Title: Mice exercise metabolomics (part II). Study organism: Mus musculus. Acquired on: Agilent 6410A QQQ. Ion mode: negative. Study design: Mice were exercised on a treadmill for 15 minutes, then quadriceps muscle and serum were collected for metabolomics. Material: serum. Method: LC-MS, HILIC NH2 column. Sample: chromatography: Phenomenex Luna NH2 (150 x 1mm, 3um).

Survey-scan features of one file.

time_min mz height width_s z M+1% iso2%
19.37 166.979 1.6e4 9 - - -
19.37 226.945 3.7e3 9 - - -
19.37 156.942 3.6e3 7 - - -
19.47 210.933 6.5e3 9 - - -
19.52 191.021 7.3e3 12 - - -
19.52 197.041 2.5e3 17 - - -
19.55 194.908 2.4e3 19 - - -
19.57 426.025 5.8e4 8 1 13 3
19.57 175.049 7.6e3 8 - - -
19.57 448.007 3.5e3 7 - - -
19.60 312.914 3.0e3 8 - - -
19.65 232.926 2.0e4 12 - - -
19.69 312.911 3.5e3 41 - - -
19.69 287.916 2.6e3 62 - - -
19.75 364.892 2.9e3 59 1 26 -
19.77 154.949 6.4e3 21 - - -
19.77 292.895 3.1e3 62 - - -
19.79 172.962 1.3e4 41 - - -
19.80 233.928 3.8e3 45 - - -
19.84 154.953 6.5e3 10 - - -
19.85 232.930 2.4e4 19 - - -
19.85 310.907 2.3e3 26 - - -
19.90 210.935 7.3e3 128 1 13 -
19.92 288.914 6.7e3 62 1 20 -
19.92 191.022 4.1e3 7 - - -
19.94 247.047 3.0e3 18 - - -
19.97 208.941 1.6e4 15 - - -
19.97 234.927 3.5e3 34 - - -
20.00 208.938 1.6e4 86 - - -
20.05 175.046 7.9e3 95 - - -
20.05 207.076 4.0e3 18 - - -
20.07 345.013 8.9e3 8 - - -
20.09 338.993 1.3e4 8 - - -
20.10 247.045 3.3e3 42 - - -
20.22 287.913 2.5e3 11 - - -
20.24 312.910 4.2e3 50 1 26 -
20.25 255.236 3.6e3 104 1 22 -
20.35 808.120 8.4e4 8 1 29 12
20.35 442.020 4.0e4 9 1 13 3
20.35 830.101 8.6e3 8 1 28 -
20.35 194.908 2.5e3 12 - - -
20.37 403.558 2.9e4 8 2 28 -
20.37 464.000 2.5e3 9 1 17 -
20.42 396.868 2.8e3 94 - - -
20.49 247.042 3.3e3 15 - - -
20.57 197.810 2.4e3 45 - - -
20.60 172.960 1.4e4 38 - - -
20.60 233.928 3.9e3 67 - - -
20.62 154.950 7.4e3 74 - - -
20.69 288.913 6.6e3 36 - - -
20.72 292.893 2.7e3 7 - - -
20.74 258.924 6.1e3 45 - - -
20.74 247.045 2.7e3 12 - - -
20.77 172.963 1.5e4 9 - - -
20.77 292.895 2.8e3 13 - - -
20.77 191.023 2.5e3 56 - - -
20.94 232.928 2.3e4 33 - - -
20.94 234.925 3.4e3 37 1 11 -
20.99 172.965 1.3e4 8 - - -
20.99 175.050 7.9e3 8 - - -
20.99 312.915 4.0e3 8 - - -
20.99 255.241 3.0e3 8 1 21 -
21.00 286.915 1.4e4 57 - - -
21.04 310.905 2.4e3 59 - - -
21.05 234.930 3.4e3 16 - - -
21.10 288.912 6.4e3 49 - - -
21.17 154.949 7.8e3 32 - - -
21.22 208.937 1.4e4 32 - - -
21.22 175.046 8.1e3 34 - - -
21.24 136.940 2.7e3 116 - - -
21.27 233.926 3.7e3 32 - - -
21.32 247.045 3.3e3 38 - - -
21.39 234.925 3.8e3 33 - - -
21.42 172.960 1.5e4 49 - - -
21.44 258.924 6.9e3 36 - - -
21.47 312.909 4.3e3 36 - - -
21.55 336.901 6.5e3 137 - - -
21.57 258.922 6.8e3 10 - - -
21.60 292.894 3.0e3 43 - - -
21.62 197.810 2.3e3 24 - - -
21.64 119.036 3.3e3 64 - - -
21.80 426.023 2.4e3 9 - - -
21.82 505.991 2.6e4 9 1 13 4
21.82 527.971 3.5e3 9 1 18 -
21.85 258.923 7.1e3 16 - - -
21.85 207.072 4.9e3 16 - - -
21.85 136.939 2.8e3 13 - - -
21.92 232.927 2.0e4 16 - - -
21.92 336.901 6.5e3 16 - - -
21.92 292.892 2.7e3 16 - - -
21.94 255.235 3.0e3 16 - - -
21.94 364.891 2.8e3 85 - - -
21.97 175.045 7.7e3 16 - - -
21.99 210.935 5.8e3 16 - - -
22.00 172.960 1.7e4 16 - - -
22.00 208.937 1.4e4 16 - - -
22.00 286.914 1.2e4 50 1 18 -
22.14 208.937 1.4e4 6 - - -
22.15 234.925 3.3e3 33 - - -
22.15 330.921 2.9e3 26 - - -
22.20 207.072 5.1e3 29 - - -
22.22 247.044 2.9e3 37 - - -
22.27 258.924 8.3e3 29 - - -
22.32 232.927 2.2e4 71 - - -
22.37 292.894 3.1e3 29 - - -
22.52 255.236 3.4e3 23 - - -
22.64 136.939 3.0e3 65 - - -
22.65 521.989 1.8e4 6 1 13 6
22.69 521.984 1.6e4 12 1 15 6
22.69 543.964 2.5e3 10 1 15 -
22.74 292.895 3.4e3 12 - - -
22.75 255.236 3.0e3 29 1 24 -
22.79 310.904 2.5e3 104 - - -
22.82 247.046 2.9e3 16 - - -
22.84 173.960 2.5e3 25 - - -
22.85 286.915 1.2e4 94 - - -
22.89 247.043 3.3e3 34 - - -
22.90 207.072 5.5e3 26 1 13 -
22.92 234.925 3.4e3 57 - - -
22.94 258.925 8.6e3 31 - - -
22.95 210.935 6.4e3 62 1 10 11
22.97 292.892 3.4e3 13 - - -
23.00 233.927 3.6e3 55 - - -
23.00 337.901 2.3e3 32 - - -
23.05 175.046 9.1e3 52 - - -
23.07 330.921 3.4e3 115 - - -
23.12 292.896 3.0e3 8 - - -
23.19 440.876 2.3e3 307 - - -
23.24 233.926 3.5e3 15 - - -
23.29 208.937 1.3e4 13 - - -
23.29 255.236 2.8e3 38 - - -
23.34 232.927 2.2e4 38 - - -
23.35 173.959 2.6e3 17 - - -
23.37 207.072 5.5e3 13 1 19 -
23.45 288.916 5.5e3 10 - - -
23.45 312.914 4.5e3 7 - - -
23.47 257.927 2.7e3 38 - - -
23.49 208.941 1.3e4 7 - - -
23.50 210.938 5.6e3 10 - - -
23.50 233.928 4.1e3 27 - - -
23.50 247.047 3.3e3 10 - - -
23.52 258.923 9.0e3 38 - - -
23.60 292.894 3.4e3 34 - - -
23.60 314.908 2.5e3 112 - - -
23.62 154.950 1.1e4 38 - - -
23.65 174.958 2.5e3 38 - - -
23.67 312.911 5.4e3 107 - - -
23.69 173.964 2.7e3 6 - - -
23.74 288.912 6.1e3 124 - - -
23.74 207.073 5.5e3 21 - - -
23.74 136.940 3.3e3 38 - - -
23.75 172.960 2.1e4 38 - - -
23.77 175.046 9.8e3 38 - - -
23.79 208.937 1.4e4 23 - - -
23.79 364.893 2.4e3 13 - - -
23.82 336.901 8.5e3 127 - - -
23.85 208.941 1.4e4 24 - - -
23.85 292.899 3.6e3 11 1 24 23
23.92 234.925 2.9e3 13 - - -
23.95 175.049 9.9e3 24 - - -
23.95 288.916 5.1e3 24 - - -
23.97 207.074 5.4e3 5 - - -
23.99 255.235 2.5e3 9 - - -
24.00 286.914 1.2e4 25 - - -
24.00 312.911 5.6e3 50 - - -
24.02 255.239 2.6e3 14 - - -
24.04 292.895 3.1e3 15 - - -
24.04 247.043 3.0e3 6 - - -
24.05 210.934 5.8e3 6 - - -
24.07 232.928 2.1e4 7 - - -
24.12 233.930 3.5e3 22 - - -
24.15 136.943 3.5e3 22 - - -
24.15 234.929 2.9e3 11 - - -
24.19 154.950 1.2e4 25 - - -
24.19 337.901 2.3e3 43 - - -
24.22 175.045 9.3e3 8 1 18 -
24.22 258.923 9.1e3 25 - - -
24.22 207.070 5.5e3 7 - - -
24.24 247.043 3.4e3 5 1 17 -
24.25 210.933 5.4e3 6 - - -
24.25 136.938 3.2e3 8 - - -
24.25 335.904 2.4e3 28 - - -
24.35 255.236 3.1e3 22 - - -
24.37 232.930 2.1e4 26 - - -
24.37 292.895 3.8e3 92 - - -
24.37 257.929 2.5e3 41 - - -
24.42 208.939 1.3e4 12 - - -
24.42 154.952 1.2e4 26 - - -
24.44 210.937 5.7e3 26 - - -
24.44 310.905 2.6e3 50 - - -
24.50 173.962 2.6e3 50 - - -
24.55 234.927 3.1e3 25 - - -
24.57 172.965 2.0e4 13 - - -
24.57 286.918 1.2e4 13 - - -
24.57 336.902 8.5e3 50 - - -
24.57 396.868 4.4e3 172 - - -
24.62 255.239 2.8e3 13 1 25 -
24.64 210.934 6.6e3 17 - - -
24.65 288.911 5.8e3 10 - - -
24.67 288.914 5.4e3 26 - - -
24.69 175.048 9.8e3 26 - - -
24.69 136.942 3.7e3 26 - - -
24.69 233.931 3.6e3 14 - - -
24.70 172.960 2.1e4 13 - - -
24.70 208.936 1.3e4 13 - - -
24.70 175.045 9.8e3 13 - - -
24.70 966.001 7.4e3 352 - - -
24.70 233.927 4.0e3 51 - - -
24.74 396.868 4.5e3 59 - - -
24.77 330.925 3.4e3 18 - - -
24.80 286.915 1.4e4 82 - - -
24.80 258.923 9.0e3 15 - - -
24.80 364.892 2.8e3 64 - - -
24.80 310.904 2.6e3 42 - - -
24.84 474.845 2.6e3 292 - - -
24.85 336.902 8.5e3 45 - - -
24.85 234.927 3.4e3 16 - - -
24.87 172.964 2.1e4 6 - - -
24.87 255.235 2.7e3 23 - - -
24.92 210.938 5.9e3 10 - - -
24.94 314.909 2.5e3 74 - - -
25.02 288.913 5.8e3 55 - - -
25.05 173.960 2.6e3 14 - - -
25.15 258.925 9.5e3 62 - - -
25.17 312.910 5.5e3 57 - - -
25.17 330.921 3.8e3 67 - - -
25.19 173.962 2.8e3 33 - - -
25.24 232.928 2.2e4 74 - - -
25.27 175.046 1.0e4 29 - - -
25.34 234.926 3.7e3 30 - - -
25.42 174.961 2.6e3 58 - - -
25.44 207.078 5.8e3 6 - - -
25.44 255.241 2.5e3 9 - - -
25.47 234.930 3.1e3 19 - - -
25.49 233.927 3.7e3 28 - - -
25.57 335.907 3.0e3 37 - - -
25.59 172.962 2.1e4 15 - - -
25.59 257.928 2.5e3 74 - - -
25.64 287.916 2.4e3 73 - - -
25.65 336.903 8.3e3 91 - - -
25.65 330.924 3.7e3 22 - - -
25.65 310.909 2.5e3 22 - - -
25.67 364.893 2.8e3 70 - - -
25.69 154.950 1.2e4 67 - - -
25.79 330.920 3.4e3 8 - - -
25.84 175.048 1.1e4 46 - - -
25.89 257.929 2.4e3 19 - - -
25.90 173.962 2.8e3 28 - - -
25.94 207.074 6.1e3 24 - - -
25.94 234.929 3.1e3 6 - - -
26.00 286.916 1.3e4 28 - - -
26.04 136.940 3.7e3 120 - - -
26.05 208.939 1.4e4 87 - - -
26.07 287.915 2.3e3 54 - - -
26.09 330.923 4.0e3 23 - - -
26.09 292.895 3.5e3 40 1 26 24
26.10 154.954 1.2e4 11 - - -
26.12 172.964 2.2e4 11 - - -
26.14 247.045 3.9e3 117 1 19 -
26.14 335.907 2.4e3 65 - - -
26.17 310.907 2.4e3 23 - - -
26.22 312.912 5.5e3 80 - - -
26.25 247.044 3.4e3 6 - - -
26.32 310.906 2.6e3 40 - - -
26.40 247.046 3.9e3 23 - - -
26.42 233.929 3.9e3 47 - - -
26.49 257.929 2.3e3 28 - - -
26.50 172.962 2.3e4 45 - - -
26.54 330.924 3.9e3 50 - - -
26.54 292.899 2.9e3 14 - - -
26.55 364.895 2.8e3 24 - - -
26.55 174.960 2.7e3 45 - - -
26.55 314.910 2.5e3 44 - - -
26.64 174.963 2.5e3 9 - - -
26.65 173.964 3.0e3 26 - - -
26.72 258.926 9.7e3 55 - - -
26.72 207.078 7.6e3 7 - - -
26.72 210.937 7.6e3 33 - - -
26.72 234.927 3.5e3 64 - - -
26.74 257.936 2.3e3 9 - - -
26.75 154.952 1.6e4 66 - - -
26.75 136.944 4.4e3 23 - - -
26.79 255.830 2.5e3 29 - - -
26.82 172.965 2.4e4 24 - - -
26.84 232.929 2.2e4 65 - - -
26.84 286.917 1.4e4 45 - - -
26.89 288.914 6.1e3 61 1 18 13
26.90 175.049 1.4e4 45 - - -
26.90 247.049 5.5e3 7 - - -
26.90 174.962 2.9e3 7 - - -
26.90 235.188 2.6e3 12 - - -
26.94 487.288 3.3e3 44 1 43 68
26.94 433.303 2.4e3 19 - - -
26.95 232.935 2.3e4 6 - - -
26.95 234.931 3.3e3 15 - - -
26.97 258.931 6.0e3 6 - - -
26.97 235.192 3.0e3 6 - - -
26.97 503.283 2.3e3 27 - - -
26.99 172.969 2.2e4 5 - - -
26.99 154.958 1.2e4 5 1 13 -
27.02 227.210 3.4e3 12 - - -
27.05 235.187 2.6e3 37 - - -
27.07 232.930 2.3e4 19 - - -
27.07 172.962 1.9e4 8 1 13 -
27.07 175.047 1.5e4 8 - - -
27.07 265.152 8.0e3 9 1 16 -
27.07 255.237 7.3e3 8 1 24 -
27.10 248.978 2.5e4 16 - - -
27.12 233.930 3.8e3 32 - - -
27.12 283.269 3.4e3 35 - - -
27.15 283.273 3.3e3 13 - - -
27.19 172.965 1.6e4 10 - - -
27.19 234.930 3.3e3 9 - - -
27.20 208.940 2.0e4 26 - - -
27.22 207.075 1.0e4 19 - - -
27.24 286.918 1.4e4 19 - - -
27.24 136.944 3.1e3 10 - - -
27.24 364.894 2.7e3 36 - - -
27.24 119.033 2.4e3 33 - - -
27.30 247.047 6.4e3 18 - - -
27.32 292.897 2.7e3 32 - - -
27.37 286.915 1.3e4 4 1 23 -
27.37 194.911 3.1e3 23 - - -
27.39 172.962 1.4e4 15 1 11 -
27.39 234.927 3.8e3 7 - - -
27.39 176.051 2.5e3 32 - - -
27.39 157.128 2.3e3 27 - - -
27.42 136.944 2.6e3 9 - - -
27.45 249.044 3.2e3 4 - - -
27.45 194.913 2.7e3 7 - - -
27.50 286.916 1.3e4 6 - - -
27.50 234.929 3.1e3 7 - - -
27.52 207.074 9.4e3 12 - - -
27.54 247.046 6.3e3 7 - - -
27.59 980.016 5.5e4 353 1 23 7
27.59 955.972 2.7e4 78 1 20 -
27.59 996.011 4.0e3 61 1 21 -
27.59 119.036 3.6e3 24 - - -
27.59 967.001 2.6e3 352 - - -
27.72 286.915 1.3e4 187 - - -
27.72 210.936 7.9e3 28 - - -
27.74 208.939 1.7e4 28 - - -
27.74 248.977 3.9e3 16 - - -
27.74 336.904 3.3e3 29 - - -
27.77 154.951 6.4e3 5 - - -
27.77 288.913 5.9e3 28 - - -
27.77 258.925 4.4e3 16 - - -
27.79 265.154 2.8e3 16 - - -
27.84 194.911 3.1e3 16 - - -
27.87 154.952 5.9e3 21 - - -
27.89 249.044 3.1e3 29 - - -
28.04 175.047 1.7e4 22 - - -
28.04 233.928 3.2e3 28 - - -
28.09 283.269 2.7e3 28 - - -
28.15 258.927 4.3e3 37 - - -
28.19 172.965 1.1e4 11 - - -
28.20 175.052 1.7e4 7 1 13 6
28.20 208.944 1.5e4 7 - - -
28.25 232.928 1.6e4 219 - - -
28.32 265.153 3.0e3 30 - - -
28.34 336.902 2.9e3 37 - - -
28.35 210.935 7.1e3 209 - - -
28.35 288.914 4.9e3 12 - - -
28.35 233.928 2.5e3 26 - - -
28.37 154.951 5.2e3 127 - - -
28.39 172.962 1.1e4 100 - - -
28.39 194.910 3.3e3 90 - - -
28.39 157.127 2.8e3 62 - - -
28.40 208.938 1.5e4 110 - - -
28.42 255.239 5.2e3 7 - - -
28.44 312.912 3.0e3 101 - - -
28.54 249.039 2.9e3 6 - - -
28.85 255.239 5.2e3 10 - - -
28.90 288.913 4.9e3 59 - - -
28.99 249.041 3.3e3 32 - - -
29.04 176.049 2.5e3 32 - - -
29.14 283.268 2.9e3 69 - - -
29.15 265.151 3.6e3 59 1 15 -
29.22 249.040 3.6e3 17 - - -
29.22 272.887 2.3e3 39 - - -
29.25 234.927 2.3e3 67 - - -
29.27 261.061 2.5e3 92 - - -
29.49 283.271 3.1e3 5 - - -
29.52 247.045 9.4e3 130 - - -
29.55 255.237 6.0e3 100 1 16 -
29.55 258.925 4.2e3 77 - - -
29.57 249.039 3.6e3 20 - - -
29.57 119.035 3.0e3 58 - - -
29.60 175.047 1.8e4 128 - - -
29.60 233.928 2.5e3 34 - - -
29.62 285.104 2.4e3 54 - - -
29.65 157.127 2.6e3 26 - - -
29.67 176.050 2.5e3 11 - - -
29.94 258.927 3.3e3 5 - - -
29.95 194.910 2.7e3 44 - - -
29.95 336.901 2.5e3 125 - - -
30.02 172.962 7.9e3 28 - - -
30.05 248.976 5.7e3 24 - - -
30.15 157.126 2.8e3 112 - - -
30.22 208.937 1.2e4 80 - - -
